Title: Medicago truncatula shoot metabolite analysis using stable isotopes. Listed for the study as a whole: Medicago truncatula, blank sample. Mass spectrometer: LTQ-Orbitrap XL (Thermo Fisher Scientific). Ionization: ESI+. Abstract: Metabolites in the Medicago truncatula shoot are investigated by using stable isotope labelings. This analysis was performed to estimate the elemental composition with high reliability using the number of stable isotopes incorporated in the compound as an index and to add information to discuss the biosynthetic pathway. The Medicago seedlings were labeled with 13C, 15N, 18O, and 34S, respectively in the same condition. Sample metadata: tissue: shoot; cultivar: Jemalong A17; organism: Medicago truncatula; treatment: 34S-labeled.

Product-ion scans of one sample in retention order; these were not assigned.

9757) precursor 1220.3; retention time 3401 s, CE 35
{"x": [1203.7,1185.5,1178.5,1164.8,1147.6,1093.7,1090.0,1073.9,1051.6,992.6,990.7,977.7,969.7,944.8,943.7,941.6,859.2,802.5,759.2,705.4,693.2,691.8,655.5,579.2,502.8,469.1,461.4,430.3],
 "h": [8197,9999,3320,8085,2499,4807,6498,4372,4555,3081,2561,4199,3369,3086,5302,2668,2544,4992,2232,5268,3640,5742,4492,3828,2295,2614,2688,3017]}

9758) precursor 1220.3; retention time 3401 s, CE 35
{"x": [1203.7,1203.1,1188.6,1184.6,1183.7,1175.0,1168.9,1161.0,1160.1,1144.6,1092.6,1090.1,1073.8,1072.2,1019.5,1007.3,1006.3,990.2,942.7,938.0,890.0,773.4,503.2,502.6,445.2,429.0,355.2,341.1],
 "h": [642,480,325,9999,3379,327,458,574,675,284,394,648,491,318,570,355,421,351,418,362,809,307,474,900,316,1343,548,884]}

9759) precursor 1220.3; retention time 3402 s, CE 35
{"x": [1185.9,1174.5,1173.8,1146.1,1106.8,1072.5,1027.2,1005.6,964.7,942.6,940.3,939.3,907.5,896.0,867.7,865.8,857.7,801.8,787.7,771.8,705.7,618.9,583.4,572.8,532.7,471.5,469.1,451.0],
 "h": [2666,6284,6093,2558,2707,2798,4924,6323,2272,2661,9857,4687,4287,2301,2617,2514,5825,3896,2724,3105,9999,2729,3066,2456,2798,4924,3562,3471]}

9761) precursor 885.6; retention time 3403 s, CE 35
{"x": [858.6,857.6,801.7,608.4,607.3,606.7,579.4,575.3,548.4,547.4],
 "h": [811,1387,206,3195,9999,1116,346,278,1568,4741]}

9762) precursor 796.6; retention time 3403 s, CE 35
{"x": [779.5,778.6,777.7,766.5,765.6,762.4,751.9,743.8,738.7,736.5,721.6,708.6,707.8,696.3,676.4,624.5,617.6,601.4,599.7,574.7,539.6,519.5,518.3,514.1,492.5,459.3,455.6,337.4],
 "h": [591,920,593,573,509,608,469,490,643,571,491,355,699,407,379,384,9999,543,1041,468,563,9262,595,459,603,561,420,943]}

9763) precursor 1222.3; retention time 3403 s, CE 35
{"x": [1222.0,1204.8,1185.8,1185.0,1175.8,1163.0,1156.5,1147.3,1134.6,1121.7,1106.1,1101.5,1089.8,990.3,966.0,943.6,941.6,861.8,860.5,851.9,773.4,755.5,706.7,655.2,505.0,503.4,430.1,429.3],
 "h": [4616,2005,9999,6547,874,1658,1947,2003,1362,1324,1247,904,2658,1095,894,918,2607,936,1119,1070,2171,2893,2534,1116,872,2411,893,1174]}

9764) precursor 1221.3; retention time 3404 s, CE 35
{"x": [1202.3,1185.5,1184.5,1183.7,1178.0,1168.9,1168.2,1166.7,1165.2,1160.7,1090.1,1088.6,1072.4,1007.4,1005.4,942.5,940.6,935.6,878.2,867.0,813.5,802.6,772.3,695.6,577.1,503.1,429.3,355.2],
 "h": [318,519,9999,2800,434,267,440,309,336,314,614,381,303,252,253,464,280,306,714,276,538,245,448,325,539,403,331,772]}

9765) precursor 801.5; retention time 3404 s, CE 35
{"x": [521.4],
 "h": [9999]}

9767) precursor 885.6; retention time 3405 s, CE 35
{"x": [858.6,857.7,608.3,607.4,579.4,575.4,548.4,547.4],
 "h": [783,1329,2744,9999,326,286,1348,4170]}

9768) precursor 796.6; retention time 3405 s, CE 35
{"x": [779.5,778.7,777.9,763.8,762.5,761.5,760.7,751.9,751.0,736.5,733.8,698.6,696.6,652.7,637.3,617.6,614.8,599.6,567.4,565.8,552.1,519.5,500.4,497.6,436.5,337.3,307.6,282.4],
 "h": [443,987,953,292,460,551,327,420,549,267,273,331,456,248,376,8105,250,1302,316,312,323,9999,565,274,500,265,310,288]}

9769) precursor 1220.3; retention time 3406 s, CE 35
{"x": [1203.8,1186.7,1185.5,1178.6,1175.5,1162.5,1161.6,1136.9,1133.7,1129.8,1090.0,1061.8,990.1,980.6,943.7,860.7,799.6,774.3,717.1,711.7,708.7,671.7,666.1,625.3,577.6,561.4,446.2,429.2],
 "h": [5224,2568,6816,2683,2778,3208,9999,4299,3459,2680,1980,3484,5507,2289,7680,2680,3354,3222,2917,3415,3071,2186,3610,5371,2961,2573,2424,6523]}

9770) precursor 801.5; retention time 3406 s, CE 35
{"x": [521.4],
 "h": [9999]}

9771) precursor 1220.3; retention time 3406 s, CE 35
{"x": [1203.3,1190.6,1185.2,1184.6,1183.6,1132.6,1125.8,1093.8,1090.0,1074.1,1006.2,985.2,978.1,940.3,921.7,820.7,765.2,706.7,705.4,608.5,603.6,595.3,557.7,503.0,471.2,429.1,422.0,355.2],
 "h": [1539,613,832,9999,1583,625,1677,1218,1146,781,1321,602,871,824,903,1069,618,743,782,811,663,715,612,1249,704,835,798,737]}

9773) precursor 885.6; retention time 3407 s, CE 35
{"x": [858.7,857.7,608.4,607.4,579.4,575.4,548.4,547.3],
 "h": [764,1543,2759,9999,289,205,1479,4174]}

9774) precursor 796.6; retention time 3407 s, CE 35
{"x": [796.8,778.7,777.7,764.4,761.4,753.5,750.9,746.4,743.7,737.7,736.8,723.7,706.8,691.3,617.5,603.8,599.5,519.5,518.5,517.4,511.6,497.5,450.5,447.2,380.4,337.4,335.3,319.4],
 "h": [323,660,336,280,328,322,813,304,267,316,1079,348,285,404,8183,346,2710,9999,1089,316,322,319,316,275,339,571,408,268]}

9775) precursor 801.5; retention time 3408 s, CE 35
{"x": [521.4],
 "h": [9999]}

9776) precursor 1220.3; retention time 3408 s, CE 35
{"x": [1204.0,1186.5,1185.2,1184.4,1174.6,1161.0,1131.2,1115.1,1089.0,1072.6,1035.8,1006.4,990.2,989.3,943.2,942.5,940.5,902.2,901.5,895.3,881.6,859.8,801.8,765.7,706.4,429.1,371.1,355.4],
 "h": [1238,990,1776,9999,1236,1819,1243,784,1318,1172,593,889,632,848,884,746,2230,663,834,790,703,764,1256,659,1075,1720,1961,699]}

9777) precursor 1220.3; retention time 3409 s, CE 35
{"x": [1204.0,1185.9,1185.2,1175.3,1169.7,1162.2,1147.6,1136.7,1107.5,1021.0,1008.5,980.9,964.0,912.3,846.8,795.7,788.8,703.6,647.1,627.6,577.3,502.9,446.3,430.3,429.0,427.4,371.9,341.1],
 "h": [655,2590,9999,1496,865,689,1037,1269,918,711,804,973,1004,1063,1452,543,732,626,692,1682,596,2389,546,850,3349,818,626,540]}

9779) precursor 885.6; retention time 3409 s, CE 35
{"x": [858.6,857.7,801.7,608.4,607.3,579.4,575.4,548.4,547.3],
 "h": [749,1462,212,2978,9999,271,280,1282,4043]}

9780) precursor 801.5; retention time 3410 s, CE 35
{"x": [521.4],
 "h": [9999]}

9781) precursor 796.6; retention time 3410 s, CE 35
{"x": [779.6,778.6,777.4,769.2,767.8,761.8,752.6,751.7,750.8,736.7,733.8,690.5,678.5,666.2,664.2,617.6,599.7,572.6,524.4,523.6,519.5,517.5,502.6,491.6,453.7,395.2,337.6,334.9],
 "h": [385,449,339,328,457,348,493,366,1193,334,313,471,436,414,505,8656,1787,314,503,489,9999,399,338,312,347,484,680,320]}

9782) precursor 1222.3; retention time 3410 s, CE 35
{"x": [1204.1,1185.7,1184.7,1178.1,1176.0,1092.2,1091.6,1059.6,1052.7,1007.6,993.9,965.9,935.9,933.6,879.4,828.1,827.5,816.4,814.7,781.7,778.3,764.8,705.5,451.7,430.3,429.0,372.0,355.0],
 "h": [3637,9999,2342,1477,961,989,740,704,846,1576,742,1957,1194,1910,903,843,732,791,875,1179,752,1839,1073,666,1369,2043,859,3545]}

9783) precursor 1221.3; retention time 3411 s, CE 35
{"x": [1203.9,1184.4,1174.8,1158.9,1145.7,1103.6,1090.2,1072.4,1011.0,1006.0,1005.1,1003.0,998.5,972.5,968.3,966.1,940.6,935.3,922.1,801.8,771.3,705.4,703.1,684.9,551.7,429.1,380.3,349.0],
 "h": [3086,9999,2702,1887,2946,2391,1858,2712,1070,973,1128,915,1904,934,1006,1049,1993,1019,1517,1711,2086,967,2561,1222,953,1715,1086,1355]}

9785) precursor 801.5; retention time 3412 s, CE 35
{"x": [739.5,523.5,522.5,521.4],
 "h": [281,323,2534,9999]}

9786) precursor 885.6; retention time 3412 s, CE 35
{"x": [857.6,817.5,816.5,607.3,605.4,579.5,575.4,547.4],
 "h": [1870,381,237,9999,498,292,224,4423]}

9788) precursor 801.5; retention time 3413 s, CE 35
{"x": [756.6,755.9,734.6,672.8,604.8,522.4,521.4],
 "h": [561,289,7782,502,302,3889,9999]}

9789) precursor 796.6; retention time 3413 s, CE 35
{"x": [787.5,778.6,774.0,773.1,768.5,767.6,766.4,764.3,752.6,751.7,750.8,750.1,733.4,728.7,727.8,668.2,666.8,657.6,655.6,648.7,647.7,646.9,540.3,529.3,519.5,516.3,499.9,403.4],
 "h": [1064,1515,1249,8734,3266,1534,1533,1196,1461,1526,8505,7724,2462,5654,4521,2035,3501,1282,2661,1233,1548,2363,1593,1412,9999,1511,1127,1065]}

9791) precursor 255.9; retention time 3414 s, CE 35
{"x": [232.6,215.0],
 "h": [450,9999]}

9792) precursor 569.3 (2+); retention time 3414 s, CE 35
{"x": [430.4,263.2],
 "h": [9999,238]}

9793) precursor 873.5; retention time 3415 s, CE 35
{"x": [855.5,827.4,729.5,711.5,635.3,631.4,617.3,611.3,593.3,577.3,561.3,557.4,543.3,537.2,519.3,505.3,491.2,472.9,455.3,449.1,431.4,399.3,375.3,337.4,319.3,313.5,281.1,263.0],
 "h": [2688,671,4929,854,2470,1731,1838,2666,3938,1177,3083,687,6884,689,3513,1075,796,1178,6035,768,2527,932,3354,1670,9999,1859,2127,749]}

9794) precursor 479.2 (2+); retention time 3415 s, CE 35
{"x": [476.1,456.4,397.7,351.4,350.4,338.4,319.3],
 "h": [264,9999,213,277,4321,1863,244]}

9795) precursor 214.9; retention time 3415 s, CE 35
{"x": [197.3,186.9,173.9,173.1,170.9,169.0,158.9,140.9],
 "h": [327,7109,303,262,9999,329,709,1271]}

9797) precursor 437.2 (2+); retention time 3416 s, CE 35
{"x": [635.4,611.3,576.5,575.5,416.3,414.1,413.2,412.5,409.5,402.5,340.0,317.9,316.9,309.4,300.1,299.1,281.0],
 "h": [267,395,2361,6855,288,469,660,208,241,200,533,205,3420,249,572,9999,1247]}

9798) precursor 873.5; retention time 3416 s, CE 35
{"x": [855.5,729.5,711.5,635.2,631.5,617.3,611.3,593.3,577.4,571.6,561.3,557.2,543.3,519.4,505.2,491.4,473.0,472.1,455.3,431.3,399.3,375.4,337.3,319.3,313.4,295.4,281.1,263.1],
 "h": [3183,5102,553,2347,1544,1952,2025,3361,648,638,2536,561,7016,3130,913,767,784,614,5854,1850,732,3003,1210,9999,1926,506,1831,885]}

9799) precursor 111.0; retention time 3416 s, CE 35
{"x": [110.9,99.4,90.5],
 "h": [300,6830,9999]}

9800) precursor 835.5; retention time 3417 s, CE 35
{"x": [817.3,812.7,812.0,802.7,789.4,788.4,786.6,775.8,774.7,773.6,737.6,721.4,707.1,694.6,693.6,691.8,672.6,647.7,603.9,595.5,593.6,589.2,579.4,578.4,575.6,555.2,539.2,533.5],
 "h": [5454,2607,9999,1886,3542,2510,2440,1905,2308,1083,1131,1578,3271,948,2502,962,1033,1114,987,1709,2276,1482,5273,2510,4472,995,1138,1171]}

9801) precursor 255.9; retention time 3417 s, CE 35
{"x": [243.7,238.2,237.3,235.2,232.7,214.9],
 "h": [224,242,226,232,781,9999]}

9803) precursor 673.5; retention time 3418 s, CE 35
{"x": [575.5],
 "h": [9999]}

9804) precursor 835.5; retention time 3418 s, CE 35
{"x": [825.5,817.9,817.2,814.7,812.7,811.7,789.6,789.0,776.6,775.6,774.7,773.5,748.2,736.6,707.0,693.7,691.9,652.6,649.1,595.4,593.8,578.6,576.6,575.6,557.5,555.4,283.5,279.4],
 "h": [1916,2220,7612,1991,1627,4123,3830,5771,1983,2756,6303,1994,2142,1288,4714,4494,2253,1503,1420,2502,1612,2019,1459,9999,1241,1623,1755,1492]}

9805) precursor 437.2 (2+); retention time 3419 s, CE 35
{"x": [635.2,611.3,575.5,428.1,419.2,340.0,316.9,309.2,299.0,281.1],
 "h": [215,534,9496,269,286,274,3598,404,9999,1462]}

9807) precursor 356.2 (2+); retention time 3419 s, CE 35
{"x": [655.4,643.4,641.4,629.4,627.4,615.5,601.4,587.4,573.4,431.3,395.5,338.1,336.1,335.2,334.2,333.1,332.4,328.2,321.2,315.1,314.4,310.6,308.3,307.2,300.1,297.2,293.1,276.1],
 "h": [3972,1093,2330,2680,805,4104,5707,1566,1523,1506,1158,1268,741,3767,962,1405,1200,9999,4218,5043,2507,806,1046,1626,1258,1023,737,1139]}

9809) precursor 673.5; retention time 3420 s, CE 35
{"x": [575.5],
 "h": [9999]}

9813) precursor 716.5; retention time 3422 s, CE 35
{"x": [575.5],
 "h": [9999]}
